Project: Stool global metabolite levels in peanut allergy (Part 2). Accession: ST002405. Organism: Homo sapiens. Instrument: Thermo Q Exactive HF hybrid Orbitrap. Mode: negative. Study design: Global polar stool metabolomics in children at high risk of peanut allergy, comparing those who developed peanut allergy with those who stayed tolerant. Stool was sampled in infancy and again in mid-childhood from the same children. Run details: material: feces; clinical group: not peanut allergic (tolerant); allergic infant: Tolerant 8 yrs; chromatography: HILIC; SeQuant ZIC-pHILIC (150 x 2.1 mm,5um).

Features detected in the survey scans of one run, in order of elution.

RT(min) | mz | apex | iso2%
5.86 | 216.087 | 1.0e5 | -
5.86 | 237.059 | 1.0e5 | -
5.86 | 165.989 | 1.0e5 | -
5.86 | 181.050 | 9.2e4 | -
5.86 | 171.030 | 6.9e4 | -
5.86 | 183.077 | 6.2e4 | -
5.86 | 273.098 | 6.0e4 | -
5.86 | 114.055 | 5.6e4 | -
5.86 | 278.114 | 5.5e4 | -
5.86 | 145.751 | 5.4e4 | -
5.86 | 124.040 | 5.4e4 | -
5.86 | 219.080 | 5.2e4 | -
5.86 | 165.024 | 4.9e4 | -
5.86 | 265.093 | 4.9e4 | -
5.86 | 200.056 | 4.9e4 | -
5.86 | 216.051 | 4.6e4 | -
5.86 | 186.040 | 4.5e4 | -
5.88 | 88.048 | 9.9e4 | -
5.88 | 159.066 | 6.9e4 | -
5.88 | 241.083 | 5.6e4 | -
5.88 | 349.177 | 4.7e4 | -
5.88 | 192.576 | 4.7e4 | -
5.88 | 265.072 | 4.5e4 | -
5.91 | 130.087 | 1.0e5 | -
5.91 | 116.071 | 7.6e4 | -
5.91 | 147.066 | 7.2e4 | -
5.91 | 143.034 | 6.6e4 | -
5.91 | 191.055 | 5.1e4 | -
5.93 | 262.129 | 2.7e5 | -
5.93 | 114.569 | 6.9e4 | -
5.93 | 114.935 | 5.8e4 | -
5.93 | 173.053 | 5.1e4 | -
5.93 | 153.067 | 4.8e4 | -
5.93 | 232.082 | 4.6e4 | -
5.95 | 152.035 | 2.9e5 | -
5.95 | 182.045 | 2.8e5 | -
5.95 | 214.018 | 1.7e5 | -
5.95 | 200.092 | 1.2e5 | -
5.95 | 318.167 | 1.0e5 | -
5.95 | 105.001 | 1.0e5 | -
5.95 | 181.050 | 9.5e4 | -
5.95 | 176.038 | 7.7e4 | -
5.95 | 154.050 | 7.2e4 | -
5.95 | 160.426 | 6.2e4 | -
5.95 | 197.045 | 5.5e4 | -
5.97 | 100.985 | 2.7e5 | -
5.97 | 87.008 | 7.5e4 | -
5.97 | 163.040 | 7.3e4 | -
5.97 | 213.077 | 7.1e4 | -
5.97 | 157.014 | 7.0e4 | -
5.97 | 457.193 | 6.7e4 | -
6.03 | 160.061 | 2.6e5 | -
6.03 | 144.975 | 1.6e5 | -
6.03 | 110.998 | 1.4e5 | -
6.03 | 143.107 | 1.1e5 | -
6.03 | 142.050 | 5.5e4 | -
6.03 | 154.051 | 5.1e4 | -
6.05 | 165.041 | 1.1e5 | -
6.05 | 117.055 | 8.5e4 | -
6.05 | 104.017 | 7.8e4 | -
6.05 | 271.093 | 7.0e4 | -
6.05 | 105.001 | 6.8e4 | -
6.05 | 145.050 | 6.2e4 | -
6.05 | 219.131 | 5.1e4 | -
6.05 | 116.071 | 5.0e4 | -
6.05 | 242.066 | 4.8e4 | -
6.07 | 158.082 | 2.5e5 | -
6.07 | 182.046 | 1.7e5 | -
6.07 | 130.087 | 1.1e5 | -
6.07 | 249.091 | 6.8e4 | -
6.07 | 198.040 | 4.9e4 | -
6.07 | 187.080 | 4.6e4 | -
6.09 | 151.984 | 1.6e5 | -
6.09 | 178.050 | 8.1e4 | -
6.09 | 189.039 | 6.0e4 | -
6.09 | 195.078 | 5.5e4 | -
6.09 | 245.139 | 4.8e4 | -
6.12 | 155.001 | 1.8e5 | -
6.12 | 160.007 | 5.2e4 | -
6.14 | 152.035 | 1.7e5 | -
6.14 | 287.077 | 1.6e5 | -
6.14 | 172.061 | 1.5e5 | -
6.14 | 202.071 | 1.2e5 | -
6.14 | 255.098 | 1.0e5 | -
6.14 | 191.001 | 6.6e4 | -
6.14 | 132.074 | 5.7e4 | -
6.14 | 113.561 | 5.6e4 | -
6.17 | 87.008 | 8.5e4 | -
6.17 | 193.017 | 8.4e4 | -
6.17 | 275.077 | 6.5e4 | -
6.17 | 260.104 | 5.0e4 | -
6.17 | 101.023 | 4.7e4 | -
6.17 | 133.050 | 4.5e4 | -
6.20 | 177.022 | 2.5e5 | -
6.20 | 145.050 | 1.4e5 | -
6.20 | 122.024 | 1.0e5 | -
6.20 | 163.061 | 9.3e4 | -
6.20 | 186.065 | 7.3e4 | -
6.20 | 144.066 | 6.8e4 | -
6.20 | 114.068 | 6.4e4 | -
6.20 | 219.051 | 6.1e4 | -
6.20 | 371.143 | 5.6e4 | -
6.20 | 156.066 | 5.4e4 | -
6.20 | 148.081 | 4.7e4 | -
6.22 | 155.001 | 3.0e5 | -
6.22 | 281.099 | 2.2e5 | -
6.22 | 373.177 | 1.7e5 | -
6.22 | 175.024 | 1.2e5 | -
6.22 | 110.975 | 1.1e5 | -
6.22 | 157.123 | 9.3e4 | -
6.22 | 217.035 | 6.7e4 | -
6.22 | 113.562 | 6.6e4 | -
6.22 | 345.178 | 6.1e4 | -
6.22 | 116.071 | 5.5e4 | -
6.22 | 113.035 | 4.9e4 | -
6.22 | 243.051 | 4.9e4 | -
6.24 | 372.214 | 1.5e5 | -
6.24 | 175.061 | 1.3e5 | -
6.24 | 163.060 | 1.1e5 | -
6.24 | 110.975 | 9.3e4 | -
6.24 | 185.112 | 9.0e4 | -
6.24 | 436.229 | 8.1e4 | -
6.24 | 186.064 | 7.9e4 | -
6.24 | 110.957 | 7.8e4 | -
6.24 | 129.018 | 7.5e4 | -
6.24 | 171.030 | 7.3e4 | -
6.24 | 230.088 | 5.1e4 | -
6.24 | 154.087 | 4.8e4 | -
6.26 | 207.049 | 2.0e5 | -
6.26 | 323.067 | 6.1e4 | -
6.26 | 204.033 | 5.8e4 | -
6.26 | 160.007 | 5.8e4 | -
6.26 | 124.006 | 5.5e4 | -
6.26 | 227.056 | 5.5e4 | -
6.26 | 359.193 | 4.4e4 | -
6.28 | 221.093 | 2.3e5 | -
6.28 | 218.122 | 1.6e5 | -
6.28 | 177.040 | 1.5e5 | -
6.28 | 124.007 | 1.3e5 | -
6.28 | 143.107 | 1.3e5 | -
6.28 | 218.161 | 1.0e5 | -
6.28 | 184.061 | 8.9e4 | -
6.28 | 218.046 | 6.6e4 | -
6.28 | 141.054 | 5.8e4 | -
6.28 | 265.144 | 5.7e4 | -
6.28 | 159.754 | 5.2e4 | -
6.28 | 127.039 | 5.2e4 | -
6.31 | 159.029 | 1.2e5 | -
6.31 | 117.055 | 1.0e5 | -
6.31 | 175.061 | 1.0e5 | -
6.31 | 201.087 | 9.2e4 | -
6.31 | 121.029 | 8.5e4 | -
6.31 | 273.171 | 7.4e4 | -
6.31 | 261.098 | 6.0e4 | -
6.31 | 303.109 | 4.5e4 | -
6.33 | 142.050 | 2.7e5 | -
6.33 | 437.214 | 1.9e5 | -
6.33 | 155.001 | 1.7e5 | -
6.33 | 129.019 | 1.2e5 | -
6.33 | 175.024 | 7.7e4 | -
6.33 | 156.029 | 6.4e4 | -
6.33 | 158.082 | 6.2e4 | -
6.33 | 113.023 | 5.8e4 | -
6.33 | 95.979 | 4.5e4 | -
6.35 | 221.066 | 2.7e5 | -
6.35 | 294.044 | 2.5e5 | -
6.35 | 229.098 | 1.8e5 | -
6.35 | 145.050 | 1.7e5 | -
6.35 | 289.093 | 1.4e5 | -
6.35 | 243.080 | 1.2e5 | -
6.35 | 110.957 | 1.2e5 | -
6.35 | 187.061 | 1.1e5 | -
6.35 | 218.044 | 1.1e5 | -
6.35 | 193.017 | 1.0e5 | -
6.35 | 115.076 | 7.7e4 | -
6.35 | 183.066 | 6.7e4 | -
6.35 | 134.046 | 6.4e4 | -
6.35 | 210.077 | 6.3e4 | -
6.35 | 363.140 | 6.1e4 | -
6.35 | 185.602 | 5.9e4 | -
6.35 | 531.297 | 5.5e4 | -
6.35 | 101.023 | 5.3e4 | -
6.38 | 202.108 | 2.0e5 | -
6.38 | 288.156 | 1.9e5 | -
6.38 | 181.017 | 1.0e5 | -
6.38 | 174.055 | 9.8e4 | -
6.38 | 287.172 | 9.8e4 | -
6.38 | 139.006 | 8.8e4 | -
6.38 | 160.061 | 8.6e4 | -
6.38 | 315.127 | 7.7e4 | -
6.38 | 315.145 | 7.2e4 | -
6.38 | 106.040 | 6.5e4 | -
6.38 | 218.163 | 6.4e4 | -
6.38 | 289.165 | 5.7e4 | -
6.38 | 256.083 | 5.0e4 | -
6.38 | 150.055 | 4.9e4 | -
6.38 | 80.011 | 4.5e4 | -
6.40 | 333.098 | 2.7e5 | -
6.40 | 198.077 | 2.1e5 | -
6.40 | 107.059 | 1.6e5 | -
6.40 | 209.081 | 1.0e5 | -
6.43 | 165.055 | 1.9e5 | -
6.43 | 197.056 | 1.5e5 | -
6.43 | 158.090 | 1.3e5 | -
6.43 | 141.055 | 1.2e5 | -
6.43 | 136.081 | 7.9e4 | -
6.43 | 134.047 | 7.6e4 | -
6.43 | 197.045 | 7.4e4 | -
6.43 | 88.039 | 7.3e4 | -
6.43 | 266.078 | 6.6e4 | -
6.43 | 183.066 | 6.4e4 | -
6.43 | 151.083 | 6.2e4 | -
6.43 | 303.072 | 6.2e4 | -
6.43 | 371.266 | 6.1e4 | -
6.43 | 199.170 | 5.0e4 | -
6.43 | 153.066 | 4.6e4 | -
6.43 | 177.076 | 4.5e4 | -
6.43 | 170.045 | 4.4e4 | -
6.45 | 195.033 | 2.2e5 | -
6.45 | 215.128 | 2.0e5 | -
6.45 | 243.087 | 1.5e5 | -
6.45 | 141.055 | 1.5e5 | -
6.45 | 143.107 | 1.1e5 | -
6.45 | 207.087 | 9.0e4 | -
6.45 | 156.029 | 7.9e4 | -
6.45 | 169.050 | 6.5e4 | -
6.45 | 282.110 | 5.8e4 | -
6.45 | 196.061 | 5.0e4 | -
6.45 | 210.627 | 4.7e4 | -
6.47 | 247.039 | 3.1e5 | -
6.47 | 135.031 | 2.8e5 | -
6.47 | 165.041 | 2.5e5 | -
6.47 | 115.076 | 8.3e4 | -
6.47 | 240.087 | 8.0e4 | -
6.47 | 222.077 | 7.5e4 | -
6.47 | 116.071 | 7.2e4 | -
6.47 | 262.083 | 6.2e4 | -
6.47 | 250.104 | 6.1e4 | -
6.47 | 277.094 | 5.9e4 | -
6.47 | 115.039 | 5.7e4 | -
6.47 | 150.056 | 5.4e4 | -
6.47 | 421.260 | 4.6e4 | -
6.49 | 225.113 | 8.6e4 | -
6.49 | 221.093 | 7.1e4 | -
6.49 | 113.024 | 5.2e4 | -
6.49 | 169.061 | 4.4e4 | -
6.52 | 107.060 | 2.2e5 | -
6.52 | 210.126 | 1.3e5 | -
6.52 | 88.039 | 9.6e4 | -
6.54 | 82.953 | 1.9e5 | -
6.54 | 232.119 | 1.2e5 | -
6.54 | 166.050 | 9.2e4 | -
6.54 | 173.092 | 8.8e4 | -
6.54 | 136.081 | 8.5e4 | -
6.54 | 204.087 | 8.0e4 | -
6.56 | 208.061 | 1.8e5 | -
6.56 | 144.066 | 8.8e4 | -
6.56 | 188.112 | 7.9e4 | -
6.56 | 163.040 | 6.2e4 | -
6.56 | 109.029 | 5.2e4 | -
6.56 | 96.969 | 4.9e4 | -
6.56 | 88.047 | 4.5e4 | -
6.59 | 181.007 | 1.5e5 | -
6.59 | 116.071 | 7.6e4 | -
6.59 | 214.018 | 5.8e4 | -
6.59 | 129.055 | 5.1e4 | -
6.61 | 93.000 | 9.1e4 | -
6.61 | 182.045 | 5.3e4 | -
6.61 | 165.060 | 4.9e4 | -
6.64 | 238.072 | 3.0e5 | -
6.64 | 93.034 | 2.9e5 | -
6.64 | 143.071 | 1.7e5 | -
6.64 | 107.060 | 9.5e4 | -
6.64 | 191.019 | 6.5e4 | -
6.64 | 169.062 | 6.5e4 | -
6.64 | 106.042 | 5.8e4 | -
6.64 | 174.113 | 5.2e4 | -
6.64 | 171.077 | 5.1e4 | -
6.64 | 203.032 | 4.8e4 | -
6.67 | 195.077 | 1.2e5 | -
6.67 | 93.000 | 7.7e4 | -
6.67 | 135.073 | 7.6e4 | -
6.67 | 167.035 | 5.5e4 | -
6.67 | 139.039 | 4.9e4 | -
6.70 | 181.095 | 1.2e5 | -
6.70 | 135.044 | 1.1e5 | -
6.70 | 253.130 | 7.0e4 | -
6.70 | 169.050 | 6.2e4 | -
6.70 | 191.020 | 4.6e4 | -
6.72 | 173.045 | 1.9e5 | -
6.72 | 225.088 | 1.3e5 | -
6.72 | 147.066 | 1.2e5 | -
6.72 | 207.520 | 1.1e5 | -
6.72 | 144.066 | 9.3e4 | -
6.72 | 193.071 | 8.8e4 | -
6.72 | 130.087 | 8.1e4 | -
6.72 | 243.149 | 6.3e4 | -
6.72 | 236.056 | 5.8e4 | -
6.72 | 114.055 | 5.7e4 | -
6.72 | 159.066 | 5.3e4 | -
6.75 | 317.150 | 9.7e4 | -
6.75 | 277.083 | 8.5e4 | -
6.75 | 158.094 | 7.5e4 | -
6.75 | 287.150 | 7.5e4 | -
6.75 | 271.584 | 7.0e4 | -
6.75 | 314.125 | 6.1e4 | -
6.75 | 157.061 | 5.9e4 | -
6.80 | 245.093 | 1.5e5 | -
6.80 | 137.024 | 1.4e5 | -
6.80 | 257.082 | 1.2e5 | 56
6.80 | 157.061 | 6.1e4 | -
6.80 | 281.114 | 6.0e4 | -
6.80 | 115.045 | 5.4e4 | -
6.80 | 110.998 | 4.8e4 | -
6.80 | 185.092 | 4.5e4 | -
6.83 | 175.061 | 2.3e5 | -
6.83 | 201.088 | 7.7e4 | -
6.83 | 154.050 | 6.8e4 | -
6.83 | 95.979 | 5.4e4 | -
6.83 | 186.040 | 4.5e4 | -
6.85 | 157.123 | 1.2e5 | -
6.88 | 206.049 | 8.9e4 | -
6.88 | 147.044 | 7.5e4 | -
6.88 | 112.023 | 5.8e4 | -
6.88 | 233.103 | 5.2e4 | -
6.88 | 113.024 | 5.0e4 | -
6.88 | 159.066 | 4.7e4 | -
6.91 | 197.067 | 1.2e5 | -
6.91 | 143.107 | 1.2e5 | -
6.91 | 204.030 | 1.2e5 | -
6.91 | 188.056 | 1.1e5 | -
6.91 | 115.076 | 9.7e4 | -
6.91 | 245.066 | 9.6e4 | -
6.91 | 273.146 | 8.5e4 | -
6.91 | 115.039 | 7.5e4 | -
6.91 | 184.072 | 6.3e4 | -
6.91 | 273.062 | 5.8e4 | -
6.91 | 199.072 | 5.4e4 | -
6.91 | 317.196 | 5.4e4 | -
6.91 | 171.139 | 4.9e4 | -
6.91 | 152.035 | 4.6e4 | -
6.93 | 144.975 | 2.0e5 | -
6.93 | 216.087 | 1.9e5 | -
6.93 | 249.098 | 1.1e5 | -
6.93 | 244.066 | 9.0e4 | -
6.93 | 180.107 | 9.0e4 | -
6.93 | 258.098 | 7.8e4 | -
6.93 | 274.141 | 7.2e4 | -
6.93 | 131.034 | 6.5e4 | -
6.93 | 242.067 | 5.7e4 | -
6.93 | 178.595 | 5.6e4 | -
6.93 | 103.998 | 5.4e4 | -
6.93 | 180.066 | 5.3e4 | -
6.93 | 138.055 | 4.7e4 | -
6.96 | 166.054 | 2.5e5 | -
6.96 | 306.058 | 2.5e5 | -
6.96 | 252.062 | 1.9e5 | -
6.96 | 276.781 | 1.8e5 | -
6.96 | 156.077 | 1.5e5 | -
6.96 | 215.103 | 1.4e5 | -
6.96 | 217.071 | 1.2e5 | -
6.96 | 241.083 | 1.2e5 | -
6.96 | 832.359 | 8.6e4 | -
6.96 | 256.083 | 6.9e4 | -
6.96 | 271.155 | 6.8e4 | -
6.96 | 408.141 | 6.8e4 | -
6.96 | 122.024 | 6.4e4 | -
6.96 | 191.092 | 6.0e4 | -
6.96 | 85.042 | 5.5e4 | -
6.96 | 114.935 | 5.3e4 | -
6.96 | 156.066 | 4.7e4 | -
6.96 | 106.040 | 4.7e4 | -
6.99 | 179.034 | 2.4e5 | -
6.99 | 144.030 | 2.0e5 | -
6.99 | 99.008 | 1.4e5 | -
6.99 | 116.071 | 1.2e5 | -
6.99 | 154.050 | 1.1e5 | -
6.99 | 131.071 | 8.9e4 | -
6.99 | 230.103 | 8.3e4 | -
6.99 | 361.223 | 8.0e4 | -
6.99 | 304.151 | 6.8e4 | -
6.99 | 129.055 | 6.7e4 | -
6.99 | 459.208 | 6.6e4 | -
6.99 | 273.088 | 6.2e4 | -
6.99 | 191.092 | 5.9e4 | -
6.99 | 234.098 | 5.7e4 | -
6.99 | 455.097 | 5.5e4 | -
6.99 | 341.135 | 5.3e4 | -
6.99 | 284.125 | 4.6e4 | -
7.02 | 324.023 | 1.7e5 | -
7.02 | 344.183 | 1.2e5 | -
7.02 | 165.041 | 1.2e5 | -
7.02 | 416.131 | 1.0e5 | -
7.02 | 219.087 | 9.9e4 | -
7.02 | 165.068 | 8.1e4 | -
7.02 | 85.014 | 7.1e4 | -
7.02 | 247.082 | 6.9e4 | -
7.02 | 292.140 | 6.7e4 | -
7.02 | 183.040 | 5.9e4 | -
7.02 | 241.072 | 5.9e4 | -
